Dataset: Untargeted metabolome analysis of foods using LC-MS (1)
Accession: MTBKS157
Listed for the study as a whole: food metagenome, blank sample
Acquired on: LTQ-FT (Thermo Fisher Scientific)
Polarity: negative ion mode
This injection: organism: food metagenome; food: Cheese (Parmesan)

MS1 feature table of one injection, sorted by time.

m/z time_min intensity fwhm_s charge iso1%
387.236 8.99 2.8e4 27 1 14
402.236 8.99 2.6e4 24 1 15
374.241 8.99 1.9e4 20 1 14
547.394 8.99 1.8e4 17 1 21
360.225 8.99 1.2e4 24 1 15
517.132 9.19 2.5e4 23 - -
403.151 9.19 2.4e4 17 1 11
533.109 9.19 1.5e4 21 1 20
387.174 9.19 1.1e4 20 - -
777.048 9.27 1.6e4 31 1 31
761.070 9.27 1.4e4 38 1 35
690.517 9.30 1.3e4 15 - -
631.112 9.30 1.2e4 22 - -
613.794 9.30 1.1e4 13 - -
647.089 9.34 2.1e4 24 - -
592.879 9.34 1.4e4 41 - -
660.853 9.41 1.6e4 63 - -
416.915 9.41 1.1e4 72 - -
546.874 9.44 1.8e4 40 - -
530.896 9.44 1.5e4 62 1 30
576.901 9.44 1.2e4 32 - -
644.876 9.44 1.1e4 49 - -
552.437 9.44 1.1e4 21 - -
789.163 9.48 1.3e4 20 - -
394.591 9.51 1.2e4 15 - -
789.173 9.61 2.0e4 30 - -
552.425 9.61 1.6e4 38 - -
613.803 9.64 2.5e4 38 - -
690.526 9.64 2.4e4 26 - -
424.944 9.64 1.3e4 36 - -
289.940 9.66 1.6e4 30 - -
789.149 9.69 2.1e4 17 - -
536.868 9.69 2.0e4 55 - -
613.789 9.72 2.9e4 7 - -
552.412 9.72 1.9e4 5 - -
424.935 9.72 1.6e4 7 - -
394.584 9.72 1.5e4 20 - -
763.834 9.72 1.3e4 54 - -
800.780 9.78 1.5e4 39 - -
394.592 9.78 1.2e4 17 - -
